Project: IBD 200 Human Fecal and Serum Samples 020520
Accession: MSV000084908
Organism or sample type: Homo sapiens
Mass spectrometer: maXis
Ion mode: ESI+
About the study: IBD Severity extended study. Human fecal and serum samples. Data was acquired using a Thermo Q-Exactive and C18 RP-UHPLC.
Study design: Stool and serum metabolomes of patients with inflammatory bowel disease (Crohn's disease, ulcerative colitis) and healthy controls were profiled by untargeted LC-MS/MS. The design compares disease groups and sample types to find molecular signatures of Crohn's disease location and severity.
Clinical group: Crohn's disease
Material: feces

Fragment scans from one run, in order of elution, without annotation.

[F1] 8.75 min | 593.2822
123.0430,4.31%; 192.9256,4.19%; 197.0739,6.01%; 209.0774,5.71%; 296.1516,4.61%; 320.8663,4.68%; 321.1606,3.70%; 333.2031,4.07%; 333.2873,3.52%; 337.1654,3.88%; 473.4074,3.46%; 505.2252,7.17%; 533.2490,14.88%; 534.2547,7.10%; 565.2487,4.07%; 593.2787,100.00%

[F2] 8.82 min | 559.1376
90.9769,44.66%; 123.0416,100.00%; 153.0900,54.61%; 184.8901,89.33%; 225.0632,47.50%; 417.2546,41.12%; 557.4162,66.69%

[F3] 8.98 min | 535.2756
82.9454,5.14%; 123.0434,7.02%; 137.0584,5.42%; 181.0836,4.59%; 197.0829,6.60%; 223.0973,7.78%; 252.1004,4.72%; 263.1245,5.63%; 291.1180,5.28%; 291.1614,4.03%; 407.2075,5.21%; 435.2564,5.35%; 447.2181,12.09%; 462.2372,4.86%; 506.2311,8.62%; 507.2751,12.51%; 508.2880,5.77%; 533.2238,4.59%; 533.2576,4.03%; 535.2706,100.00%

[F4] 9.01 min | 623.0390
248.9803,5.77%; 331.9521,8.79%; 351.9659,6.86%; 393.9731,13.17%; 395.9731,4.43%; 413.9758,5.44%; 415.9724,8.53%; 416.9676,4.78%; 455.9924,5.94%; 475.9956,10.92%; 477.9908,19.17%; 540.0042,71.73%; 541.0090,10.23%; 558.0176,25.88%; 559.0284,3.89%; 623.0323,100.00%

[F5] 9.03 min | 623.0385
291.9341,3.47%; 331.9527,11.25%; 333.9469,3.91%; 351.9596,4.11%; 393.9691,11.50%; 413.9760,5.50%; 415.9760,5.50%; 455.9918,9.64%; 476.0002,6.99%; 477.9910,22.31%; 540.0057,75.81%; 541.0145,8.00%; 558.0147,27.96%; 559.0176,4.49%; 623.0323,100.00%

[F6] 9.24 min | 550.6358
123.0421,100.00%; 141.0976,25.56%; 195.1008,27.36%; 205.0844,36.78%; 209.0786,25.56%; 235.1333,27.81%; 251.1281,29.16%; 267.0875,28.71%; 385.1909,26.01%

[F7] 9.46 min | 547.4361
124.0445,85.45%; 137.0585,58.11%; 184.8906,64.94%; 197.0724,82.91%; 216.9261,81.20%; 225.0708,59.81%; 239.1327,52.98%; 271.1148,65.82%; 347.1930,48.71%; 544.4321,87.16%; 545.4177,100.00%

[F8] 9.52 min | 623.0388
245.9336,3.74%; 269.9402,3.80%; 274.9372,3.83%; 291.9417,4.51%; 331.9530,7.88%; 393.9705,13.30%; 413.9773,10.83%; 415.9750,9.64%; 455.9844,13.35%; 457.9850,4.08%; 475.9960,23.06%; 477.9883,32.58%; 478.9905,4.82%; 540.0076,80.54%; 541.0032,4.68%; 542.0110,4.14%; 558.0178,28.83%; 559.0207,3.55%; 623.0320,100.00%

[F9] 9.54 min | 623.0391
123.0421,6.51%; 242.8468,3.82%; 289.9471,5.00%; 291.9391,4.33%; 331.9542,3.80%; 333.9518,3.97%; 393.9673,13.74%; 413.9802,5.65%; 415.9752,7.68%; 455.9884,14.30%; 457.9861,3.38%; 475.9973,9.33%; 477.9870,23.80%; 479.0020,3.24%; 540.0070,73.23%; 541.0099,7.98%; 558.0167,19.87%; 623.0300,100.00%

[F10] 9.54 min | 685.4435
123.0455,6.17%; 124.0502,4.78%; 177.0881,4.31%; 181.0850,7.90%; 193.0852,6.77%; 195.0992,7.97%; 205.0498,4.18%; 207.1012,4.78%; 216.9254,11.55%; 226.9509,10.82%; 252.1067,3.78%; 253.1071,3.78%; 293.1296,4.84%; 294.8960,3.98%; 295.1457,4.45%; 305.1830,5.11%; 307.1544,5.91%; 311.1561,4.64%; 313.1677,4.25%; 319.1537,3.85%; 323.1479,5.18%; 351.1768,5.31%; 352.8999,4.51%; 369.1588,4.71%; 370.1931,3.85%; 379.1683,5.04%; 425.2167,4.05%; 426.7596,3.98%; 441.2173,3.85%; 678.8367,4.11%; 682.3493,4.05%; 683.3226,8.62%; 683.5225,4.91%; 685.4361,100.00%

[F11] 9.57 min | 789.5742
122.0316,2.53%; 158.9675,4.24%; 165.0837,2.82%; 193.0821,4.69%; 197.0863,2.33%; 216.9203,3.71%; 226.9528,3.39%; 237.1130,8.61%; 239.1309,2.90%; 251.1297,2.94%; 255.1260,3.18%; 263.1328,2.94%; 281.1307,2.77%; 309.1716,2.33%; 369.1962,3.18%; 399.1894,3.31%; 413.2028,2.41%; 527.2505,2.98%; 537.2831,2.86%; 789.5654,100.00%

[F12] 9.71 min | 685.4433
123.0416,12.70%; 149.0579,5.04%; 158.9636,6.45%; 163.0741,9.01%; 165.0515,6.74%; 177.0891,4.18%; 197.0818,5.46%; 216.9216,12.77%; 226.9541,6.38%; 237.1108,4.04%; 253.1411,5.53%; 255.1267,4.04%; 267.1234,4.90%; 295.1571,6.03%; 311.1509,4.04%; 354.9167,5.25%; 441.2133,4.47%; 483.2086,4.04%; 683.3373,8.37%; 683.6140,4.54%; 685.4337,100.00%

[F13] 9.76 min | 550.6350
80.9490,3.06%; 90.9777,4.68%; 121.1024,2.80%; 137.0604,3.85%; 163.0759,3.93%; 177.0878,4.50%; 184.8891,3.71%; 193.0826,2.71%; 197.0766,3.67%; 216.9224,4.54%; 217.0854,2.84%; 223.0927,5.94%; 237.1098,2.62%; 242.8526,3.06%; 253.1020,2.53%; 255.1225,2.88%; 277.1395,4.20%; 295.1495,6.29%; 307.1516,5.42%; 385.1820,2.58%; 417.2584,2.62%; 534.5627,2.80%; 550.6281,100.00%

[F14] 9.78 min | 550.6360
90.9769,3.51%; 97.0652,3.16%; 123.0408,9.13%; 123.0830,3.91%; 137.0546,3.31%; 181.0813,3.46%; 184.8909,4.06%; 209.0797,4.17%; 216.9241,3.86%; 223.1299,3.11%; 235.1346,3.96%; 253.1425,3.56%; 265.1041,4.11%; 267.1252,3.01%; 279.1586,2.86%; 283.1186,2.91%; 291.1586,3.16%; 299.3524,6.42%; 300.8091,2.86%; 307.1936,3.51%; 308.1569,4.21%; 321.1701,2.91%; 365.2000,4.06%; 548.5914,3.46%; 550.6295,100.00%

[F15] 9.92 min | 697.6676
123.0412,12.08%; 137.0594,11.19%; 181.0849,4.98%; 209.0760,4.25%; 216.9270,6.26%; 265.1080,4.14%; 281.1345,4.08%; 311.1805,4.03%; 360.3266,100.00%; 361.3288,36.35%; 363.1836,4.08%

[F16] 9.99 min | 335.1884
57.0709,7.51%; 65.0386,8.39%; 67.0539,17.76%; 69.0700,46.46%; 71.0499,6.45%; 71.0856,9.81%; 72.0454,13.51%; 72.0811,20.94%; 79.0544,18.91%; 80.9501,7.68%; 81.0700,37.62%; 83.0864,100.00%; 85.1014,7.42%; 86.0622,17.93%; 91.0526,9.36%; 93.0703,57.42%; 95.0857,35.16%; 97.0653,24.12%; 97.0841,8.57%; 97.1019,60.25%; 100.0751,46.90%; 107.0854,30.30%; 109.1027,27.03%; 110.0985,10.86%; 111.0818,42.14%; 111.1172,6.54%; 114.0915,19.43%; 114.1288,6.45%; 121.1017,31.45%; 123.1165,27.39%; 125.0977,11.22%; 128.1075,27.03%; 135.1156,42.58%; 139.1141,7.51%; 142.1257,7.68%; 149.1339,19.97%

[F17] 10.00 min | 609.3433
123.0400,15.84%; 137.0584,8.23%; 163.0734,8.76%; 179.0671,15.32%; 181.0837,7.79%; 193.0836,9.37%; 195.0996,5.43%; 197.0769,6.83%; 200.9534,8.76%; 207.1031,5.17%; 226.8732,6.74%; 235.1364,6.83%; 237.1103,8.84%; 242.8485,5.69%; 249.1086,7.01%; 253.1047,12.35%; 253.1476,5.34%; 263.1290,5.69%; 267.1273,6.48%; 271.1149,9.02%; 295.1628,5.43%; 307.1572,5.17%; 321.1779,5.34%; 325.1317,5.78%; 325.1647,6.13%; 351.1827,8.06%; 606.3587,5.69%; 607.3184,5.26%; 609.3381,100.00%

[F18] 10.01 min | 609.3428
121.0643,7.18%; 123.0415,17.16%; 165.0533,5.91%; 181.0852,9.81%; 197.0811,11.26%; 200.9541,22.34%; 208.8923,7.81%; 209.0783,7.35%; 211.1041,8.81%; 216.9238,13.44%; 233.1196,5.99%; 235.1300,9.08%; 237.1103,16.80%; 253.1068,5.72%; 265.1097,6.18%; 267.1182,8.17%; 269.1362,5.18%; 273.1116,5.54%; 293.1357,5.27%; 294.1486,5.54%; 321.1375,6.09%; 407.2418,5.27%; 607.2631,5.72%; 607.3200,7.09%; 607.4042,9.63%; 609.3377,100.00%

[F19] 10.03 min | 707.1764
82.9419,2.73%; 90.9780,3.12%; 123.0418,7.30%; 123.0785,3.07%; 137.0557,5.63%; 158.9588,2.43%; 179.0745,2.65%; 197.0729,4.23%; 209.0790,2.86%; 216.0652,3.84%; 216.9272,3.41%; 221.1127,4.18%; 226.9506,2.43%; 237.1087,10.97%; 245.0001,3.67%; 269.1338,2.47%; 279.1182,2.52%; 279.1526,2.56%; 299.1585,2.52%; 311.1524,3.37%; 329.1555,3.16%; 333.1699,2.69%; 337.1647,2.90%; 363.1876,2.52%; 367.1718,3.20%; 381.2030,2.69%; 382.1916,2.52%; 405.2968,3.16%; 405.3529,2.43%; 461.2486,2.47%; 501.4207,2.73%; 705.5123,4.48%; 707.1673,100.00%

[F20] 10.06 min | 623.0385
107.9666,5.36%; 121.0602,8.38%; 123.0418,7.54%; 158.9657,5.46%; 165.0489,5.05%; 181.0838,3.85%; 184.8900,5.20%; 195.1022,7.86%; 206.8961,3.69%; 209.0814,4.06%; 211.0983,5.05%; 216.9254,4.27%; 221.0807,4.47%; 226.9523,10.25%; 251.1225,5.62%; 259.0917,3.80%; 269.9384,5.46%; 288.9308,4.84%; 292.9250,6.14%; 308.1595,3.80%; 331.9474,5.67%; 333.1675,5.20%; 351.9622,6.55%; 393.9713,14.88%; 413.9725,5.26%; 414.9547,4.94%; 415.9727,8.07%; 455.9892,14.36%; 456.9855,5.62%; 457.9802,6.04%; 475.9957,21.60%; 477.9885,29.45%; 540.0092,90.50%; 541.0105,7.08%; 558.0193,27.84%; 623.0317,100.00%

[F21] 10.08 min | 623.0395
80.9481,4.93%; 123.0413,9.82%; 158.9640,7.49%; 209.0786,4.42%; 216.9214,8.24%; 223.0936,4.37%; 226.9534,14.33%; 237.1096,7.21%; 269.9364,4.56%; 281.1353,5.53%; 289.9479,6.79%; 331.9531,6.56%; 351.9631,6.05%; 393.9725,12.19%; 413.9743,11.49%; 415.9738,8.42%; 455.9920,11.25%; 457.9843,5.53%; 475.9899,15.91%; 477.9897,28.84%; 478.9891,5.49%; 540.0059,100.00%; 541.0060,9.54%; 558.0166,28.06%; 559.0242,6.84%; 619.4257,4.56%; 623.0316,92.63%

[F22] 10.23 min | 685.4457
123.0427,27.97%; 179.1055,24.24%; 181.0837,39.16%; 193.0814,22.00%; 195.0581,22.38%; 195.1003,23.12%; 197.0776,37.68%; 209.1177,22.38%; 216.9330,65.25%; 218.9219,42.52%; 223.0958,24.62%; 226.9543,100.00%; 235.0960,22.00%; 237.1120,40.65%; 253.1059,30.22%; 263.1566,24.62%; 268.1209,25.73%; 271.1210,22.38%; 293.1347,34.68%; 295.1548,45.87%; 311.1495,26.86%; 323.1842,22.00%; 395.2039,22.38%; 419.0556,21.64%; 422.2386,21.64%; 429.1087,26.11%; 553.3344,21.26%; 627.5834,21.64%; 683.3356,27.22%; 683.5620,29.84%

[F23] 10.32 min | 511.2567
80.9481,73.14%; 82.9448,22.72%; 83.0610,26.93%; 90.9768,42.99%; 121.0632,39.36%; 123.0412,100.00%; 123.0799,10.21%; 124.0474,18.24%; 137.0573,30.91%; 138.0643,13.82%; 163.0721,20.91%; 165.0553,13.60%; 175.0327,14.54%; 177.0891,18.24%; 179.0688,27.20%; 179.1054,16.86%; 181.0858,15.20%; 184.8899,39.58%; 193.0833,21.92%; 195.1010,20.04%; 197.0784,20.62%; 203.1058,14.18%; 205.0829,11.79%; 209.0796,37.48%; 221.1161,14.54%; 223.0953,15.05%; 235.1317,12.95%; 237.1087,29.15%; 251.1243,17.22%; 253.1079,17.15%; 256.2669,29.37%; 267.1246,15.77%; 277.1432,19.90%; 283.1174,11.43%; 283.2623,37.99%; 509.2572,30.76%

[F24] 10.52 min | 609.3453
80.9502,6.83%; 82.9459,9.14%; 107.9673,5.91%; 123.0426,13.11%; 137.0591,9.60%; 149.0591,8.59%; 175.0382,5.82%; 177.0895,6.93%; 178.0998,6.37%; 179.0686,9.23%; 193.0853,9.33%; 195.1018,7.85%; 200.9523,27.32%; 206.8908,6.28%; 208.8941,7.11%; 211.0975,5.63%; 216.9208,12.83%; 221.1190,8.86%; 226.9517,11.18%; 235.0938,6.19%; 237.1096,15.88%; 249.1193,7.48%; 251.0943,8.86%; 251.1248,8.77%; 279.1170,7.48%; 311.1535,8.50%; 335.1507,5.36%; 351.1800,7.94%; 391.1626,7.02%; 407.2076,7.29%; 521.3067,5.73%; 607.2968,5.73%; 609.3409,100.00%

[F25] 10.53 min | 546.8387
80.9462,12.60%; 90.9785,12.19%; 121.0648,16.87%; 123.0423,32.93%; 125.0229,11.79%; 193.0819,22.96%; 206.8954,15.04%; 211.0967,16.26%; 216.9234,100.00%; 218.9171,29.47%; 226.9527,55.71%; 237.1072,18.09%; 249.1106,17.27%; 267.1303,11.58%; 271.1148,14.43%; 272.9789,16.66%; 295.1184,16.87%; 297.1350,13.01%; 342.8705,32.93%; 352.8031,14.64%; 352.9044,15.04%; 361.2693,13.21%; 397.1886,16.66%; 545.2597,20.73%

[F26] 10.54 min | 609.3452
90.9764,8.18%; 97.0631,3.92%; 123.0414,22.73%; 125.0217,6.19%; 137.0536,6.37%; 147.0056,3.41%; 169.0536,3.41%; 191.0266,4.15%; 193.0869,5.74%; 197.0789,5.00%; 200.9490,11.02%; 206.8941,3.58%; 211.0950,3.41%; 216.9219,7.39%; 221.1201,3.30%; 223.0999,3.64%; 237.1091,11.65%; 253.1019,3.86%; 265.1049,3.64%; 277.1436,7.04%; 290.0782,3.30%; 335.1758,3.24%; 351.1825,3.98%; 367.1794,4.54%; 389.2115,3.81%; 391.2512,3.86%; 609.3401,100.00%

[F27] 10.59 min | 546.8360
80.9498,20.24%; 90.9764,15.06%; 95.0496,13.65%; 123.0416,33.18%; 128.9538,16.71%; 189.0220,13.42%; 191.0699,20.00%; 209.0780,16.47%; 216.9222,100.00%; 218.9216,38.11%; 226.9522,87.74%; 231.0590,14.59%; 249.1180,17.18%; 267.1214,14.59%; 281.1362,14.59%; 335.1889,30.35%; 371.2200,15.76%; 487.3466,17.41%; 544.2751,20.70%; 545.2766,16.71%; 545.3083,33.89%

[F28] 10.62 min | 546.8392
103.0121,13.15%; 123.0426,23.99%; 137.0547,17.60%; 158.9649,19.35%; 179.0697,15.09%; 195.0997,12.96%; 208.8916,23.60%; 211.0901,11.41%; 216.9238,100.00%; 217.9268,16.25%; 218.9213,20.69%; 226.9525,48.17%; 237.1092,11.02%; 239.1335,11.60%; 254.1122,11.60%; 275.1613,12.96%; 283.1172,14.89%; 287.1291,11.60%; 289.1436,13.15%; 323.1457,15.48%; 344.8742,14.12%; 487.4132,15.86%; 544.4134,14.50%; 545.2742,11.02%

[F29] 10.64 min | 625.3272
226.9529,6.37%; 475.9950,6.35%; 477.9905,4.63%; 540.0043,15.09%; 622.0281,100.00%; 623.0315,23.39%

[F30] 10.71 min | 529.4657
64.9782,7.15%; 90.9770,27.05%; 123.0421,9.50%; 132.9872,6.06%; 158.9624,13.84%; 193.0488,6.88%; 197.0776,10.41%; 200.9548,11.13%; 209.0811,7.06%; 221.1120,6.06%; 226.9530,10.59%; 251.1227,8.60%; 263.1596,5.34%; 317.1754,5.43%; 473.2698,5.25%; 526.2988,5.25%; 527.4325,12.49%; 529.4636,100.00%

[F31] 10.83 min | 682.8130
90.9760,26.25%; 123.0414,46.24%; 205.0786,28.76%; 216.9258,100.00%; 218.9194,42.09%; 221.1225,30.00%; 223.0952,25.00%; 226.9541,87.50%; 239.0932,27.08%; 253.1063,43.33%; 267.1167,34.59%; 284.9120,25.83%; 295.1544,50.00%; 309.1685,30.83%; 311.1443,42.50%; 341.1606,26.25%; 342.8695,25.42%; 344.8661,24.58%; 351.1762,43.75%; 352.8981,65.82%; 362.9249,30.00%; 365.1556,27.08%; 369.1843,31.25%; 381.1909,47.09%; 410.8619,61.23%; 411.8557,30.83%; 415.1911,31.25%; 420.8841,40.41%; 422.8807,46.66%; 557.2665,25.00%; 679.3591,30.00%; 679.4156,40.41%

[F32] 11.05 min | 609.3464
64.9773,5.19%; 90.9747,6.39%; 123.0417,4.30%; 124.0501,3.99%; 137.0571,11.40%; 138.0643,5.70%; 158.9625,7.78%; 161.1004,4.24%; 164.0796,5.76%; 179.0691,8.86%; 179.1048,3.86%; 181.0825,8.73%; 193.0814,3.86%; 197.0779,9.18%; 200.9546,41.85%; 201.9548,3.99%; 208.8910,5.38%; 209.0826,6.33%; 216.9222,11.52%; 218.9194,11.20%; 221.1106,5.38%; 226.9553,10.82%; 235.1347,5.32%; 237.1095,11.96%; 250.1538,4.56%; 253.1067,7.15%; 277.1400,7.72%; 307.1527,4.68%; 315.1510,5.25%; 349.1556,4.56%; 421.2167,4.43%; 425.2165,5.70%; 549.2663,4.18%; 606.4250,4.37%; 607.3077,4.62%; 609.3381,100.00%

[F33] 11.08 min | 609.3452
90.9780,4.25%; 120.0613,3.56%; 123.0426,5.50%; 158.9633,9.69%; 165.0887,3.88%; 179.0658,3.94%; 181.0836,5.81%; 191.0670,3.75%; 193.0875,8.25%; 195.0964,8.56%; 197.0771,7.12%; 200.9521,44.51%; 208.8947,4.00%; 216.9213,10.94%; 218.9199,8.00%; 221.1508,4.44%; 226.9518,10.63%; 231.2532,6.37%; 237.1104,12.50%; 249.1100,4.50%; 253.1088,6.50%; 267.1218,3.94%; 279.1229,4.38%; 293.1337,4.19%; 295.1516,8.25%; 305.1380,5.81%; 307.1483,5.75%; 311.1396,6.81%; 323.1073,4.06%; 329.1596,5.81%; 336.9243,6.62%; 339.1443,4.38%; 353.1591,3.94%; 363.1837,4.00%; 607.3198,9.63%; 609.3414,100.00%

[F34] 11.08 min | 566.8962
90.9754,8.42%; 132.9893,5.21%; 137.0570,11.10%; 149.0593,5.73%; 151.0736,4.62%; 158.9683,9.53%; 179.0666,9.53%; 181.0877,8.26%; 193.0888,7.82%; 209.0842,4.91%; 211.0943,4.77%; 216.9256,10.72%; 218.9262,12.06%; 226.9523,100.00%; 231.0621,4.69%; 237.1105,6.18%; 253.1068,8.56%; 265.1075,4.84%; 275.1703,6.93%; 282.2763,11.40%; 284.3084,4.54%; 294.9417,8.12%; 295.1149,5.14%; 295.1554,7.59%; 309.1762,5.29%; 311.1481,4.84%; 323.1656,4.69%; 324.1539,5.06%; 351.1743,7.00%; 362.9244,18.62%; 367.1760,6.77%; 381.1893,9.61%; 564.6091,4.84%; 565.2516,10.05%; 565.2892,12.43%; 565.3364,13.18%

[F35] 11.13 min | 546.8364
90.9749,15.64%; 123.0408,16.77%; 158.9669,10.26%; 175.0338,9.45%; 178.0950,10.91%; 193.0831,17.26%; 206.8958,15.31%; 208.8951,12.54%; 209.0821,21.17%; 216.9236,100.00%; 218.9203,21.50%; 221.1187,9.28%; 223.0901,12.71%; 226.8851,10.26%; 226.9531,87.65%; 251.1268,14.82%; 307.1116,10.58%; 313.1570,10.91%; 325.1812,12.54%; 344.8661,19.21%; 349.1578,15.31%; 352.8968,24.27%; 354.8960,12.05%; 412.8506,12.05%; 531.5182,10.10%; 543.4658,11.72%; 544.2908,9.45%; 544.4122,9.94%; 545.2635,16.77%

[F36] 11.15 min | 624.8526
216.9236,6.10%; 226.9540,7.40%; 477.9916,6.24%; 540.0063,18.01%; 558.0180,6.19%; 622.0273,100.00%; 623.0302,24.94%

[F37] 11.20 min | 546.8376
121.0615,5.17%; 123.0447,8.28%; 138.0631,4.64%; 158.9629,12.99%; 193.0859,4.33%; 195.1029,7.07%; 206.8938,6.69%; 211.0972,5.62%; 216.9231,100.00%; 218.9211,11.85%; 221.1139,5.40%; 223.0963,7.82%; 226.9522,49.71%; 237.1122,6.46%; 237.1469,6.00%; 243.9416,6.61%; 253.1070,5.24%; 272.9743,5.62%; 275.1593,5.47%; 284.9072,11.47%; 299.1240,4.71%; 311.1471,5.09%; 319.1891,4.86%; 342.8637,8.89%; 344.8730,6.99%; 410.8624,5.77%; 481.2351,5.62%; 544.2445,6.38%; 544.4813,4.71%; 545.2676,9.19%

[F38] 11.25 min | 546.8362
80.9482,9.12%; 123.0407,11.18%; 137.0573,7.82%; 142.1423,6.30%; 158.9669,8.03%; 177.0890,7.39%; 193.0814,6.62%; 203.1056,6.51%; 206.8959,10.86%; 209.0758,6.30%; 216.9222,100.00%; 218.9216,36.25%; 226.9521,29.32%; 236.1020,8.80%; 249.1137,6.30%; 255.1207,6.73%; 267.1189,7.60%; 272.9731,7.49%; 273.0348,6.19%; 340.9739,8.14%; 342.8673,7.49%; 344.8672,12.27%; 412.8509,7.93%; 475.2285,6.41%; 479.2834,9.45%; 487.4109,10.75%; 491.2177,6.51%; 543.4610,8.14%; 544.4010,7.17%; 545.2528,11.83%; 545.2877,12.60%

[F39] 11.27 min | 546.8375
80.9480,10.61%; 90.9750,6.45%; 123.0393,8.08%; 137.0598,4.73%; 153.0531,7.02%; 193.0907,6.04%; 205.0441,5.88%; 209.0800,5.96%; 211.1008,4.73%; 216.9226,100.00%; 217.9249,4.65%; 218.9192,16.74%; 226.9522,45.95%; 229.0841,4.98%; 237.1076,5.80%; 251.1202,5.39%; 253.1048,7.92%; 255.1187,6.29%; 263.1248,8.00%; 271.1095,7.02%; 272.9771,4.90%; 274.8805,6.53%; 294.9473,4.73%; 307.1469,5.14%; 333.1603,6.61%; 342.8708,6.20%; 344.8717,4.82%; 352.8979,6.12%; 355.1741,5.63%; 362.8504,5.47%; 367.1741,6.04%; 457.3946,6.45%; 479.2161,6.04%; 544.4722,6.12%; 545.2547,12.49%; 545.2931,8.73%

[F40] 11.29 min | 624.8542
216.9233,6.86%; 226.9530,4.52%; 477.9930,7.54%; 540.0059,10.47%; 622.0298,100.00%; 623.0302,21.03%
